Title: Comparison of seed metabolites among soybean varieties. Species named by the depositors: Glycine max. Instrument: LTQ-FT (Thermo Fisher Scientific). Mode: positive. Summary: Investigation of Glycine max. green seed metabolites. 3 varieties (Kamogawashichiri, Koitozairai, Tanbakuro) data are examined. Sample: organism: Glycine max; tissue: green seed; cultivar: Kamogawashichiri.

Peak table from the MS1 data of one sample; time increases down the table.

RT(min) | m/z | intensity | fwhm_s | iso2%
18.39 | 624.281 | 2.9e3 | 19 | -
18.39 | 571.121 | 1.3e3 | 19 | -
18.39 | 304.640 | 1.3e3 | 41 | -
18.44 | 468.150 | 5.0e3 | 11 | -
18.44 | 451.110 | 3.2e3 | 11 | -
18.44 | 289.071 | 2.0e3 | 11 | -
18.44 | 376.019 | 1.6e3 | 25 | -
18.44 | 1118.771 | 1.5e3 | 27 | -
18.44 | 551.853 | 1.0e3 | 54 | -
18.49 | 249.206 | 1.6e3 | 58 | -
18.49 | 387.208 | 1.6e3 | 19 | -
18.53 | 236.185 | 9.7e2 | 22 | -
18.58 | 387.166 | 5.6e3 | 8 | -
18.58 | 584.268 | 5.4e3 | 11 | -
18.58 | 377.041 | 1.7e3 | 30 | -
18.58 | 810.852 | 8.7e2 | 73 | -
18.58 | 1101.821 | 8.6e2 | 24 | -
18.62 | 380.032 | 8.1e3 | 295 | -
18.62 | 408.223 | 4.0e3 | 8 | -
18.62 | 510.180 | 3.4e3 | 19 | -
18.62 | 376.053 | 8.2e2 | 61 | -
18.67 | 406.196 | 3.4e3 | 11 | -
18.67 | 406.214 | 3.0e3 | 11 | -
18.67 | 541.119 | 2.1e3 | 22 | -
18.67 | 476.207 | 1.8e3 | 13 | -
18.71 | 376.019 | 1.7e3 | 29 | -
18.71 | 609.243 | 9.9e2 | 65 | -
18.76 | 540.613 | 1.9e3 | 54 | -
18.76 | 1140.703 | 9.1e2 | 29 | -
18.80 | 492.208 | 4.7e3 | 11 | -
18.80 | 609.229 | 1.2e3 | 132 | -
18.80 | 377.044 | 1.0e3 | 41 | -
18.84 | 609.307 | 2.0e3 | 102 | -
18.84 | 1102.618 | 1.3e3 | 206 | -
18.84 | 1125.683 | 1.1e3 | 24 | -
18.89 | 422.202 | 3.8e3 | 13 | -
18.89 | 391.284 | 3.0e3 | 72 | -
18.89 | 511.109 | 2.4e3 | 13 | -
18.89 | 810.942 | 1.6e3 | 148 | -
18.93 | 456.213 | 3.1e3 | 11 | -
18.93 | 235.177 | 1.8e3 | 73 | -
18.93 | 378.016 | 1.6e3 | 27 | -
18.93 | 405.197 | 1.0e3 | 13 | -
18.93 | 810.349 | 1.0e3 | 154 | -
18.98 | 550.243 | 2.5e3 | 19 | -
18.98 | 235.186 | 1.1e3 | 35 | -
18.98 | 224.186 | 9.8e2 | 27 | -
19.02 | 810.392 | 1.6e3 | 53 | -
19.02 | 626.280 | 1.3e3 | 78 | -
19.02 | 1139.614 | 1.2e3 | 45 | -
19.07 | 1362.030 | 4.1e3 | 18 | -
19.07 | 1361.695 | 3.7e3 | 16 | -
19.07 | 1361.863 | 3.2e3 | 26 | -
19.11 | 504.150 | 6.0e3 | 10 | -
19.11 | 405.175 | 4.2e3 | 13 | -
19.11 | 1362.365 | 3.2e3 | 16 | -
19.11 | 391.286 | 2.2e3 | 32 | -
19.11 | 487.107 | 1.9e3 | 13 | -
19.11 | 1118.813 | 1.9e3 | 182 | -
19.11 | 487.131 | 1.7e3 | 16 | -
19.11 | 378.050 | 8.8e2 | 172 | -
19.11 | 1103.618 | 8.4e2 | 72 | -
19.15 | 1141.661 | 1.8e3 | 135 | -
19.15 | 1494.507 | 1.7e3 | 48 | -
19.15 | 1119.780 | 1.5e3 | 102 | -
19.15 | 1362.696 | 1.4e3 | 13 | -
19.20 | 380.032 | 6.6e3 | 13 | -
19.20 | 624.247 | 2.7e3 | 19 | -
19.20 | 810.440 | 1.8e3 | 81 | -
19.20 | 609.269 | 1.5e3 | 29 | -
19.20 | 1139.702 | 9.9e2 | 21 | -
19.20 | 1118.856 | 9.2e2 | 29 | -
19.24 | 741.264 | 6.3e3 | 16 | -
19.24 | 625.276 | 5.5e3 | 111 | -
19.24 | 312.137 | 3.1e3 | 11 | -
19.24 | 1393.047 | 1.9e3 | 13 | -
19.24 | 312.140 | 1.6e3 | 11 | -
19.24 | 810.829 | 1.1e3 | 129 | -
19.28 | 810.371 | 2.1e3 | 672 | -
19.28 | 1392.386 | 2.1e3 | 21 | -
19.28 | 1146.756 | 1.9e3 | 29 | -
19.33 | 1140.657 | 5.1e3 | 114 | -
19.33 | 1392.547 | 3.2e3 | 11 | -
19.33 | 378.015 | 2.0e3 | 19 | -
19.33 | 380.026 | 9.8e2 | 21 | -
19.37 | 236.184 | 2.3e3 | 81 | -
19.37 | 1139.741 | 9.1e2 | 60 | -
19.42 | 475.181 | 8.4e3 | 13 | -
19.42 | 492.191 | 1.7e3 | 11 | -
19.42 | 475.198 | 1.5e3 | 13 | -
19.42 | 475.166 | 1.4e3 | 19 | -
19.47 | 521.130 | 4.4e3 | 10 | -
19.47 | 405.176 | 4.0e3 | 10 | -
19.47 | 1104.710 | 1.3e3 | 63 | -
19.47 | 611.287 | 1.3e3 | 65 | -
19.51 | 540.190 | 8.5e3 | 10 | -
19.51 | 417.093 | 5.6e3 | 12 | -
19.54 | 493.192 | 5.9e3 | 11 | -
19.54 | 208.557 | 5.0e3 | 9 | -
19.54 | 492.244 | 3.5e3 | 9 | -
19.54 | 833.205 | 3.3e3 | 9 | -
19.54 | 1025.392 | 3.1e3 | 11 | -
19.54 | 473.201 | 2.8e3 | 11 | -
19.54 | 188.017 | 8.3e2 | 128 | -
19.54 | 540.162 | 8.1e2 | 12 | -
19.54 | 379.031 | 8.0e2 | 36 | -
19.58 | 417.131 | 6.1e3 | 11 | -
19.58 | 611.136 | 4.9e3 | 11 | -
19.58 | 208.556 | 4.9e3 | 9 | -
19.58 | 510.219 | 3.9e3 | 9 | -
19.58 | 417.136 | 3.4e3 | 14 | -
19.58 | 611.111 | 3.0e3 | 11 | -
19.58 | 418.129 | 2.6e3 | 9 | -
19.58 | 417.143 | 2.4e3 | 9 | -
19.58 | 378.016 | 1.9e3 | 14 | -
19.58 | 208.554 | 1.3e3 | 11 | -
19.58 | 811.444 | 9.3e2 | 49 | -
19.62 | 540.171 | 3.1e3 | 11 | -
19.62 | 611.124 | 2.4e3 | 11 | -
19.62 | 266.232 | 1.9e3 | 35 | -
19.62 | 523.126 | 1.9e3 | 7 | -
19.62 | 380.042 | 9.2e2 | 199 | -
19.62 | 1118.595 | 8.6e2 | 16 | -
19.62 | 1102.533 | 8.3e2 | 11 | -
19.65 | 490.228 | 5.3e3 | 14 | -
19.65 | 198.185 | 1.4e3 | 21 | -
19.65 | 610.260 | 1.3e3 | 24 | -
19.65 | 376.053 | 1.0e3 | 68 | -
19.69 | 1120.695 | 8.0e2 | 22 | -
19.73 | 378.016 | 2.0e3 | 14 | -
19.73 | 1118.844 | 8.5e2 | 23 | -
19.77 | 1043.267 | 4.0e3 | 9 | -
19.77 | 447.145 | 3.8e3 | 9 | -
19.77 | 1055.403 | 3.2e3 | 9 | -
19.77 | 597.121 | 2.3e3 | 14 | -
19.77 | 597.160 | 1.5e3 | 23 | -
19.77 | 597.098 | 1.4e3 | 12 | -
19.77 | 597.109 | 1.4e3 | 12 | -
19.77 | 1103.755 | 9.9e2 | 38 | -
19.77 | 304.641 | 9.6e2 | 71 | -
19.81 | 447.109 | 8.0e3 | 12 | -
19.81 | 893.305 | 4.7e3 | 9 | -
19.81 | 223.561 | 4.1e3 | 9 | -
19.81 | 249.206 | 1.9e3 | 76 | -
19.81 | 612.210 | 1.2e3 | 28 | -
19.81 | 1123.705 | 9.8e2 | 17 | -
19.85 | 541.281 | 1.0e3 | 24 | -
19.89 | 551.352 | 1.9e3 | 22 | -
19.93 | 584.162 | 4.5e3 | 16 | -
19.93 | 441.233 | 2.5e3 | 8 | -
19.93 | 378.016 | 1.7e3 | 16 | -
19.93 | 810.392 | 1.5e3 | 20 | -
19.98 | 567.135 | 4.9e3 | 18 | -
19.98 | 461.144 | 3.0e3 | 11 | -
19.98 | 304.639 | 1.1e3 | 21 | -
19.98 | 610.210 | 8.8e2 | 27 | -
20.02 | 478.222 | 7.4e3 | 13 | -
20.02 | 1118.773 | 2.4e3 | 26 | -
20.02 | 1118.639 | 1.7e3 | 206 | -
20.02 | 810.461 | 1.5e3 | 134 | -
20.07 | 636.285 | 7.3e3 | 16 | -
20.07 | 252.087 | 3.8e3 | 11 | -
20.07 | 552.266 | 2.5e3 | 14 | -
20.07 | 1119.818 | 1.4e3 | 82 | -
20.11 | 610.271 | 3.1e3 | 13 | -
20.11 | 611.287 | 1.1e3 | 27 | -
20.11 | 1118.598 | 1.0e3 | 27 | -
20.11 | 470.358 | 8.2e2 | 21 | -
20.16 | 540.190 | 3.6e3 | 16 | -
20.16 | 294.264 | 9.5e2 | 71 | -
20.20 | 1139.654 | 6.1e3 | 114 | -
20.20 | 595.142 | 1.9e3 | 11 | -
20.20 | 304.634 | 1.5e3 | 39 | -
20.20 | 198.185 | 1.4e3 | 32 | -
20.20 | 609.229 | 1.4e3 | 65 | -
20.20 | 1124.710 | 1.2e3 | 34 | -
20.20 | 1139.614 | 1.1e3 | 24 | -
20.20 | 304.641 | 8.9e2 | 16 | -
20.20 | 559.343 | 8.7e2 | 13 | -
20.25 | 544.181 | 2.0e3 | 16 | -
20.25 | 378.016 | 1.7e3 | 11 | -
20.29 | 609.295 | 2.9e3 | 836 | -
20.29 | 1101.534 | 1.4e3 | 55 | -
20.29 | 1101.823 | 1.2e3 | 60 | -
20.29 | 810.391 | 9.7e2 | 28 | -
20.29 | 811.463 | 8.8e2 | 48 | -
20.34 | 478.221 | 4.7e3 | 13 | -
20.34 | 382.113 | 4.6e3 | 11 | -
20.34 | 537.124 | 2.9e3 | 13 | -
20.34 | 811.920 | 2.0e3 | 46 | -
20.38 | 380.027 | 9.7e2 | 55 | -
20.38 | 377.043 | 8.0e2 | 12 | -
20.42 | 597.121 | 6.7e3 | 12 | -
20.42 | 1210.311 | 5.5e3 | 10 | -
20.42 | 391.087 | 3.2e3 | 15 | -
20.42 | 307.080 | 2.0e3 | 10 | -
20.46 | 614.146 | 6.4e3 | 15 | -
20.46 | 599.161 | 4.8e3 | 12 | -
20.46 | 597.097 | 3.9e3 | 12 | -
20.46 | 259.552 | 3.9e3 | 9 | -
20.46 | 597.162 | 3.7e3 | 15 | -
20.46 | 259.555 | 3.3e3 | 9 | -
20.46 | 616.188 | 2.8e3 | 15 | -
20.46 | 614.134 | 2.0e3 | 12 | -
20.46 | 378.016 | 1.9e3 | 36 | -
20.46 | 376.019 | 1.9e3 | 34 | -
20.46 | 298.567 | 1.8e3 | 9 | -
20.46 | 307.083 | 1.6e3 | 10 | -
20.46 | 304.639 | 9.7e2 | 49 | -
20.50 | 236.184 | 1.9e3 | 56 | -
20.50 | 811.393 | 1.0e3 | 25 | -
20.50 | 1102.539 | 8.9e2 | 36 | -
20.54 | 609.242 | 1.1e3 | 99 | -
20.58 | 469.354 | 2.3e3 | 123 | -
20.63 | 376.019 | 1.8e3 | 16 | -
20.63 | 1121.732 | 1.1e3 | 26 | -
20.63 | 810.894 | 1.0e3 | 36 | -
20.67 | 811.419 | 5.9e3 | 184 | -
20.67 | 595.165 | 5.2e3 | 11 | -
20.67 | 567.113 | 4.0e3 | 11 | -
20.67 | 584.174 | 3.0e3 | 11 | -
20.67 | 249.206 | 2.2e3 | 47 | -
20.67 | 568.129 | 1.1e3 | 16 | -
20.67 | 811.375 | 1.0e3 | 179 | -
20.67 | 1102.826 | 9.1e2 | 42 | -
20.72 | 628.260 | 1.6e3 | 11 | -
20.72 | 611.234 | 1.5e3 | 11 | -
20.76 | 531.244 | 5.4e3 | 11 | -
20.76 | 608.285 | 2.6e3 | 16 | -
20.76 | 540.947 | 2.5e3 | 34 | -
20.76 | 495.113 | 2.0e3 | 11 | -
20.76 | 512.140 | 1.8e3 | 11 | -
20.85 | 810.395 | 1.4e3 | 39 | -
20.85 | 810.327 | 1.2e3 | 144 | -
20.85 | 476.207 | 9.7e2 | 16 | -
20.90 | 750.279 | 3.3e3 | 8 | -
20.90 | 752.296 | 2.2e3 | 27 | -
20.94 | 537.105 | 2.1e3 | 11 | -
20.94 | 537.144 | 1.7e3 | 11 | -
20.94 | 554.130 | 1.6e3 | 10 | -
20.94 | 551.854 | 1.1e3 | 26 | -
20.94 | 537.095 | 9.4e2 | 13 | -
20.94 | 630.194 | 8.5e2 | 10 | -
20.99 | 681.167 | 6.5e3 | 10 | -
20.99 | 503.249 | 6.4e3 | 7 | -
20.99 | 736.264 | 2.4e3 | 13 | -
20.99 | 613.154 | 2.0e3 | 10 | -
20.99 | 630.140 | 1.5e3 | 10 | -
20.99 | 554.160 | 1.5e3 | 13 | -
20.99 | 405.198 | 1.1e3 | 32 | -
21.02 | 1115.253 | 2.6e3 | 18 | -
21.02 | 613.115 | 1.9e3 | 13 | -
21.02 | 626.279 | 9.2e2 | 23 | -
21.02 | 630.155 | 9.1e2 | 13 | -
21.06 | 198.185 | 1.4e3 | 25 | -
21.06 | 380.038 | 1.3e3 | 254 | -
21.15 | 1171.351 | 7.2e3 | 9 | -
21.15 | 391.287 | 1.4e3 | 15 | -
21.15 | 503.214 | 1.3e3 | 16 | -
21.19 | 251.548 | 6.3e3 | 12 | -
21.19 | 1111.393 | 6.1e3 | 18 | -
21.19 | 167.703 | 3.8e3 | 13 | -
21.19 | 249.206 | 2.1e3 | 31 | -
21.22 | 251.564 | 8.3e3 | 13 | -
21.22 | 502.608 | 7.4e3 | 9 | -
21.22 | 251.562 | 5.8e3 | 9 | -
21.22 | 167.707 | 5.6e3 | 9 | -
21.22 | 167.704 | 3.9e3 | 12 | -
21.22 | 251.566 | 3.9e3 | 17 | -
21.22 | 502.617 | 3.7e3 | 7 | -
21.22 | 521.149 | 3.3e3 | 9 | -
21.22 | 167.705 | 3.1e3 | 15 | -
21.22 | 502.634 | 2.6e3 | 11 | -
21.22 | 167.709 | 1.9e3 | 11 | -
21.22 | 167.701 | 1.5e3 | 17 | -
21.25 | 1005.331 | 6.2e3 | 9 | -
21.25 | 251.550 | 6.0e3 | 13 | -
21.25 | 520.145 | 5.5e3 | 15 | -
21.25 | 251.552 | 5.4e3 | 9 | -
21.25 | 503.157 | 5.3e3 | 9 | -
21.25 | 503.064 | 5.0e3 | 9 | -
21.25 | 503.039 | 3.2e3 | 12 | -
21.25 | 167.708 | 3.1e3 | 18 | -
21.25 | 251.568 | 2.9e3 | 12 | -
21.25 | 266.232 | 2.6e3 | 18 | -
21.25 | 167.708 | 2.3e3 | 7 | -
21.25 | 503.031 | 2.3e3 | 17 | -
21.25 | 380.022 | 1.7e3 | 59 | -
21.28 | 378.040 | 3.8e3 | 15 | -
21.28 | 534.161 | 3.5e3 | 9 | -
21.28 | 267.066 | 2.6e3 | 7 | -
21.28 | 376.032 | 2.2e3 | 13 | -
21.28 | 520.152 | 1.8e3 | 17 | -
21.28 | 378.029 | 1.7e3 | 100 | -
21.28 | 1101.539 | 1.1e3 | 15 | -
21.31 | 266.565 | 4.0e3 | 6 | -
21.31 | 267.062 | 3.4e3 | 7 | -
21.31 | 266.554 | 3.2e3 | 9 | -
21.31 | 266.551 | 2.2e3 | 11 | -
21.31 | 1035.353 | 2.1e3 | 7 | -
21.34 | 752.259 | 3.6e3 | 7 | -
21.34 | 250.147 | 3.3e3 | 8 | -
21.34 | 376.019 | 1.8e3 | 34 | -
21.34 | 1113.402 | 1.1e3 | 11 | -
21.37 | 376.053 | 9.3e2 | 17 | -
21.40 | 533.201 | 3.3e3 | 8 | -
21.40 | 583.130 | 2.6e3 | 8 | -
21.40 | 534.204 | 2.4e3 | 11 | -
21.40 | 810.396 | 1.7e3 | 49 | -
21.43 | 1102.749 | 1.5e3 | 96 | -
21.47 | 1118.777 | 1.9e3 | 22 | -
21.47 | 609.229 | 1.3e3 | 25 | -
21.51 | 534.248 | 7.8e3 | 13 | -
21.51 | 609.218 | 6.0e3 | 7 | -
21.51 | 614.172 | 3.6e3 | 11 | -
21.51 | 1139.699 | 1.1e3 | 26 | -
21.55 | 538.228 | 6.0e3 | 11 | -
21.55 | 570.145 | 4.6e3 | 16 | -
21.55 | 503.174 | 4.5e3 | 11 | -
21.55 | 450.235 | 3.4e3 | 9 | -
21.55 | 450.213 | 3.3e3 | 9 | -
21.55 | 236.184 | 2.3e3 | 14 | -
21.55 | 503.182 | 2.3e3 | 11 | -
21.55 | 235.176 | 2.1e3 | 21 | -
21.55 | 251.592 | 1.6e3 | 9 | -
21.55 | 251.594 | 1.3e3 | 9 | -
21.55 | 810.851 | 1.1e3 | 44 | -
21.55 | 570.122 | 9.6e2 | 13 | -
21.59 | 216.552 | 3.0e3 | 7 | -
21.59 | 378.016 | 2.0e3 | 32 | -
21.59 | 433.138 | 1.7e3 | 13 | -
21.63 | 216.556 | 5.1e3 | 9 | -
21.63 | 216.554 | 4.4e3 | 11 | -
21.63 | 985.225 | 3.9e3 | 9 | -
21.63 | 1124.680 | 3.1e3 | 30 | -
21.63 | 1029.252 | 3.0e3 | 9 | -
21.63 | 216.558 | 1.3e3 | 9 | -
21.66 | 1102.580 | 1.0e3 | 26 | -
21.66 | 294.264 | 9.3e2 | 26 | -
21.66 | 382.029 | 8.9e2 | 21 | -
21.70 | 711.214 | 5.9e3 | 9 | -
21.70 | 463.124 | 3.8e3 | 14 | -
21.74 | 810.942 | 2.1e3 | 64 | -
21.74 | 720.270 | 1.6e3 | 25 | -
21.74 | 460.226 | 1.4e3 | 22 | -
21.78 | 266.233 | 2.5e3 | 32 | -
21.78 | 810.460 | 1.9e3 | 84 | -
21.78 | 380.026 | 1.0e3 | 33 | -
21.82 | 376.019 | 2.1e3 | 34 | -
21.82 | 460.182 | 1.5e3 | 15 | -
21.82 | 810.349 | 1.2e3 | 67 | -
21.86 | 460.197 | 3.1e3 | 22 | -
21.86 | 378.016 | 2.0e3 | 10 | -
21.86 | 304.634 | 1.6e3 | 61 | -
21.86 | 249.206 | 1.5e3 | 42 | -
21.86 | 460.190 | 1.4e3 | 22 | -
21.90 | 1010.446 | 3.6e3 | 10 | -
21.90 | 1119.774 | 1.7e3 | 31 | -
21.90 | 609.242 | 1.3e3 | 35 | -
21.90 | 810.895 | 1.2e3 | 40 | -
21.90 | 266.227 | 9.7e2 | 43 | -
21.95 | 611.288 | 9.8e2 | 18 | -
21.99 | 811.419 | 6.3e3 | 85 | -
21.99 | 1140.657 | 4.8e3 | 72 | -
21.99 | 811.920 | 2.8e3 | 54 | -
21.99 | 236.184 | 2.4e3 | 51 | -
21.99 | 1118.640 | 1.8e3 | 70 | -
21.99 | 188.017 | 1.3e3 | 47 | -
21.99 | 376.053 | 1.0e3 | 30 | -
21.99 | 1123.556 | 8.3e2 | 31 | -
22.03 | 512.140 | 3.5e3 | 10 | -
22.03 | 503.119 | 3.5e3 | 10 | -
22.03 | 495.113 | 3.1e3 | 10 | -
22.03 | 810.371 | 2.4e3 | 89 | -
22.03 | 1119.690 | 2.0e3 | 45 | -
22.03 | 810.326 | 1.0e3 | 78 | -
22.12 | 457.207 | 7.2e3 | 10 | -
22.12 | 665.282 | 5.2e3 | 10 | -
22.12 | 639.128 | 3.2e3 | 16 | -
22.12 | 609.294 | 3.1e3 | 93 | -
22.12 | 639.173 | 2.7e3 | 10 | -
22.12 | 198.185 | 1.7e3 | 55 | -
22.12 | 610.259 | 1.3e3 | 97 | -
22.16 | 610.284 | 6.6e3 | 102 | -
22.16 | 976.365 | 2.7e3 | 16 | -
22.16 | 639.115 | 2.2e3 | 10 | -
22.16 | 189.015 | 8.2e2 | 44 | -
22.21 | 435.129 | 6.9e3 | 11 | -
22.21 | 895.324 | 5.0e3 | 11 | -
22.21 | 912.350 | 3.6e3 | 11 | -
22.21 | 378.016 | 2.1e3 | 31 | -
22.21 | 304.641 | 1.4e3 | 92 | -
22.21 | 1123.595 | 1.2e3 | 62 | -
22.21 | 1123.641 | 1.1e3 | 28 | -
22.21 | 304.638 | 9.8e2 | 75 | -
22.25 | 609.267 | 2.2e3 | 81 | -
22.25 | 465.103 | 1.6e3 | 11 | -
22.25 | 810.828 | 1.1e3 | 81 | -
22.29 | 419.170 | 5.0e3 | 8 | -
22.29 | 810.440 | 2.4e3 | 92 | -
